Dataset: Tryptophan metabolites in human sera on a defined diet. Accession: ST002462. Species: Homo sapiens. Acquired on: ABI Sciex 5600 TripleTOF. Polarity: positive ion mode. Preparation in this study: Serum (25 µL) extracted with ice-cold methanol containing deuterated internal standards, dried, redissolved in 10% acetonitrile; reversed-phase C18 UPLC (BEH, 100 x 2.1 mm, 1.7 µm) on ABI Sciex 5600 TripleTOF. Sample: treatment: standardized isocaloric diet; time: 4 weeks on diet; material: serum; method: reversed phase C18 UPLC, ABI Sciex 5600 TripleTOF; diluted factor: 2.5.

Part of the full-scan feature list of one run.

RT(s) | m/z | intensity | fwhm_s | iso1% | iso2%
1028 | 245.253 | 5.0e1 | 16 | - | -
1028 | 178.176 | 5.0e1 | 18 | - | -
1030 | 465.414 | 3.4e2 | 7 | - | -
1030 | 431.439 | 2.7e2 | 21 | - | -
1030 | 473.409 | 2.5e2 | 14 | - | -
1030 | 296.293 | 1.2e2 | 21 | - | -
1030 | 481.412 | 1.2e2 | 18 | - | -
1030 | 448.401 | 1.1e2 | 21 | - | -
1030 | 358.350 | 6.7e1 | 21 | - | -
1033 | 453.410 | 1.2e2 | 14 | - | -
1033 | 385.385 | 1.2e2 | 30 | - | -
1033 | 441.411 | 8.1e1 | 23 | - | -
1033 | 401.311 | 6.6e1 | 16 | - | -
1033 | 84.003 | 6.4e1 | 18 | - | -
1033 | 278.249 | 6.3e1 | 21 | - | -
1033 | 92.044 | 5.9e1 | 18 | - | -
1033 | 51.013 | 5.6e1 | 18 | - | -
1035 | 375.333 | 7.9e2 | 9 | - | -
1035 | 394.348 | 4.5e2 | 9 | - | -
1035 | 319.231 | 3.4e2 | 9 | - | -
1035 | 300.178 | 2.1e2 | 25 | - | -
1035 | 411.312 | 1.9e2 | 18 | - | -
1035 | 347.337 | 1.8e2 | 16 | - | -
1035 | 313.311 | 1.6e2 | 28 | - | -
1035 | 241.278 | 1.3e2 | 30 | - | -
1035 | 295.186 | 1.2e2 | 25 | - | -
1035 | 371.400 | 1.1e2 | 12 | - | -
1035 | 464.400 | 7.1e1 | 21 | - | -
1037 | 299.173 | 4.4e2 | 18 | - | -
1037 | 407.800 | 1.8e2 | 25 | - | -
1037 | 391.820 | 1.7e2 | 21 | - | -
1037 | 400.322 | 1.4e2 | 14 | - | -
1037 | 293.173 | 1.2e2 | 14 | - | -
1037 | 220.205 | 8.0e1 | 51 | - | -
1037 | 193.178 | 6.9e1 | 16 | - | -
1040 | 417.344 | 1.7e2 | 14 | - | -
1040 | 371.146 | 1.4e2 | 25 | - | -
1040 | 365.182 | 9.5e1 | 12 | - | -
1042 | 366.275 | 3.2e2 | 14 | - | -
1042 | 487.401 | 1.4e2 | 18 | - | -
1044 | 198.206 | 5.5e2 | 14 | - | -
1044 | 165.182 | 5.0e2 | 9 | - | -
1044 | 135.130 | 5.0e2 | 9 | - | -
1044 | 301.288 | 5.0e2 | 14 | - | -
1044 | 163.164 | 5.0e2 | 16 | - | -
1044 | 212.224 | 4.8e2 | 14 | - | -
1044 | 170.172 | 4.4e2 | 9 | - | -
1044 | 111.127 | 3.4e2 | 9 | - | -
1044 | 149.147 | 3.3e2 | 16 | - | -
1044 | 123.128 | 3.1e2 | 11 | - | -
1044 | 128.119 | 3.0e2 | 14 | - | -
1044 | 240.259 | 2.9e2 | 14 | - | -
1044 | 139.125 | 2.6e2 | 25 | - | -
1044 | 142.136 | 2.5e2 | 14 | - | -
1044 | 121.113 | 2.3e2 | 11 | - | -
1044 | 97.109 | 2.1e2 | 9 | - | -
1044 | 191.201 | 2.0e2 | 7 | - | -
1044 | 151.163 | 1.8e2 | 9 | - | -
1044 | 177.182 | 1.6e2 | 16 | - | -
1044 | 301.178 | 1.1e2 | 14 | - | -
1047 | 160.633 | 7.6e2 | 11 | - | -
1047 | 226.242 | 5.1e2 | 21 | - | -
1047 | 184.188 | 4.5e2 | 14 | - | -
1047 | 156.153 | 2.7e2 | 16 | - | -
1047 | 286.323 | 2.0e2 | 14 | - | -
1047 | 137.145 | 1.9e2 | 18 | - | -
1047 | 284.240 | 1.5e2 | 18 | - | -
1047 | 111.089 | 6.5e1 | 21 | - | -
1049 | 338.239 | 2.7e2 | 9 | - | -
1053 | 270.310 | 3.0e2 | 18 | - | -
1053 | 95.093 | 2.2e2 | 23 | - | -
1053 | 81.076 | 1.0e2 | 14 | - | -
1056 | 489.413 | 8.3e2 | 12 | - | -
1056 | 337.207 | 8.0e2 | 14 | - | -
1056 | 451.432 | 7.7e2 | 12 | - | -
1056 | 495.390 | 7.2e2 | 12 | - | -
1056 | 300.176 | 6.5e2 | 14 | - | -
1056 | 279.264 | 6.0e2 | 21 | - | -
1056 | 351.291 | 5.1e2 | 14 | - | -
1056 | 370.855 | 4.6e2 | 14 | - | -
1056 | 220.136 | 4.4e2 | 7 | - | -
1056 | 491.430 | 4.4e2 | 14 | - | -
1056 | 384.375 | 3.9e2 | 21 | - | -
1056 | 167.160 | 3.9e2 | 11 | - | -
1056 | 371.360 | 3.8e2 | 18 | - | -
1056 | 195.121 | 3.6e2 | 16 | - | -
1056 | 411.822 | 3.5e2 | 16 | 37 | -
1056 | 400.320 | 3.5e2 | 9 | - | -
1056 | 475.397 | 3.3e2 | 14 | - | -
1056 | 338.380 | 3.2e2 | 9 | - | -
1056 | 383.414 | 2.9e2 | 12 | - | -
1056 | 181.176 | 2.8e2 | 23 | - | -
1056 | 465.410 | 2.7e2 | 16 | - | -
1056 | 199.190 | 2.6e2 | 7 | - | -
1056 | 447.401 | 2.6e2 | 14 | - | -
1056 | 433.421 | 2.6e2 | 9 | - | -
1056 | 271.311 | 2.5e2 | 18 | - | -
1056 | 435.396 | 2.3e2 | 12 | - | -
1056 | 406.800 | 2.0e2 | 9 | - | -
1056 | 125.106 | 1.9e2 | 14 | - | -
1056 | 371.145 | 1.9e2 | 7 | - | -
1056 | 350.293 | 1.9e2 | 9 | - | -
1056 | 219.198 | 1.8e2 | 21 | - | -
1056 | 403.825 | 1.5e2 | 7 | - | -
1056 | 165.107 | 1.4e2 | 9 | - | -
1056 | 293.236 | 8.5e1 | 16 | - | -
1058 | 342.319 | 1.5e2 | 16 | - | -
1058 | 421.385 | 1.1e2 | 12 | - | -
1060 | 419.366 | 4.1e2 | 12 | - | -
1060 | 250.206 | 2.4e2 | 32 | - | -
1060 | 416.326 | 1.6e2 | 16 | - | -
1060 | 436.398 | 1.4e2 | 14 | - | -
1060 | 475.437 | 1.3e2 | 11 | - | -
1060 | 235.194 | 6.4e1 | 14 | - | -
1063 | 355.328 | 1.1e2 | 53 | - | -
1063 | 188.073 | 8.3e1 | 25 | - | -
1063 | 379.362 | 7.3e1 | 25 | - | -
1065 | 313.311 | 5.7e2 | 14 | - | -
1065 | 429.370 | 4.5e2 | 9 | - | -
1065 | 461.380 | 3.1e2 | 11 | - | -
1065 | 339.203 | 2.6e2 | 18 | - | -
1065 | 365.309 | 1.5e2 | 9 | - | -
1065 | 125.143 | 1.2e2 | 28 | - | -
1065 | 341.134 | 1.1e2 | 25 | - | -
1065 | 432.440 | 1.1e2 | 14 | - | -
1065 | 431.402 | 1.0e2 | 18 | - | -
1067 | 285.322 | 6.8e2 | 18 | - | -
1067 | 170.170 | 1.6e2 | 11 | - | -
1067 | 161.134 | 1.4e2 | 18 | - | -
1067 | 295.188 | 5.5e1 | 23 | - | -
1070 | 184.188 | 1.4e2 | 16 | - | -
1072 | 67.033 | 6.8e2 | 39 | - | -
1072 | 52.021 | 3.3e2 | 37 | - | -
1072 | 53.847 | 5.5e1 | 90 | - | -
1074 | 198.205 | 5.9e2 | 11 | - | -
1074 | 429.424 | 5.8e2 | 14 | - | -
1074 | 124.098 | 5.2e2 | 39 | - | -
1074 | 240.256 | 5.1e2 | 11 | - | -
1074 | 226.240 | 4.9e2 | 21 | - | -
1074 | 305.192 | 4.9e2 | 14 | - | -
1074 | 288.274 | 4.8e2 | 21 | - | -
1074 | 251.230 | 4.4e2 | 21 | - | -
1074 | 109.110 | 4.4e2 | 11 | - | -
1074 | 123.128 | 4.1e2 | 14 | - | -
1074 | 142.135 | 3.9e2 | 9 | - | -
1074 | 195.121 | 3.3e2 | 18 | - | -
1074 | 191.198 | 3.2e2 | 11 | - | -
1074 | 286.333 | 2.4e2 | 14 | - | -
1074 | 95.093 | 2.3e2 | 11 | - | -
1074 | 234.117 | 2.1e2 | 23 | - | -
1074 | 185.099 | 1.9e2 | 21 | - | -
1074 | 99.977 | 1.9e2 | 18 | - | -
1074 | 177.181 | 1.9e2 | 18 | - | -
1074 | 111.127 | 1.5e2 | 7 | - | -
1074 | 111.089 | 9.8e1 | 11 | - | -
1076 | 221.178 | 4.2e2 | 18 | - | -
1076 | 55.044 | 3.7e2 | 37 | - | -
1076 | 51.013 | 6.4e1 | 37 | - | -
1081 | 235.194 | 2.3e2 | 11 | - | -
1081 | 193.142 | 3.9e1 | 23 | - | -
1083 | 496.481 | 1.9e2 | 16 | - | -
1083 | 447.395 | 1.5e2 | 14 | - | -
1083 | 308.285 | 1.3e2 | 28 | - | -
1083 | 493.448 | 1.2e2 | 25 | - | -
1083 | 429.373 | 1.0e2 | 7 | - | -
1083 | 497.401 | 9.0e1 | 16 | - | -
1083 | 249.211 | 6.9e1 | 32 | - | -
1086 | 431.439 | 1.7e2 | 14 | - | -
1086 | 452.447 | 5.5e1 | 14 | - | -
1086 | 179.123 | 5.2e1 | 14 | - | -
1086 | 96.969 | 3.6e1 | 18 | - | -
1088 | 177.145 | 6.6e2 | 11 | - | -
1088 | 473.417 | 1.7e2 | 16 | - | -
1088 | 492.434 | 1.5e2 | 18 | - | -
1088 | 453.413 | 7.3e1 | 18 | - | -
1088 | 367.345 | 7.2e1 | 11 | - | -
1088 | 102.100 | 3.6e1 | 14 | - | -
1090 | 352.334 | 3.7e2 | 34 | - | -
1090 | 226.204 | 7.5e1 | 48 | - | -
1090 | 185.135 | 3.9e1 | 18 | - | -
1093 | 264.298 | 8.1e2 | 14 | - | -
1093 | 457.406 | 2.7e2 | 25 | - | -
1093 | 380.297 | 2.3e2 | 30 | - | -
1093 | 437.398 | 2.3e2 | 28 | - | -
1093 | 317.268 | 2.1e2 | 7 | - | -
1093 | 367.378 | 1.9e2 | 16 | - | -
1093 | 401.318 | 1.7e2 | 25 | - | -
1093 | 413.372 | 1.4e2 | 18 | - | -
1093 | 113.142 | 1.1e2 | 53 | - | -
1093 | 424.826 | 8.9e1 | 14 | - | -
1093 | 371.406 | 6.9e1 | 16 | - | -
1093 | 237.137 | 5.5e1 | 18 | - | -
1093 | 182.982 | 4.3e1 | 18 | - | -
1095 | 308.330 | 4.4e2 | 11 | - | -
1095 | 401.313 | 1.4e2 | 64 | 74 | -
1095 | 385.359 | 7.3e1 | 21 | - | -
1095 | 199.118 | 6.1e1 | 14 | - | -
1095 | 242.312 | 5.4e1 | 16 | - | -
1095 | 178.177 | 4.2e1 | 23 | - | -
1097 | 342.244 | 2.9e2 | 23 | 44 | -
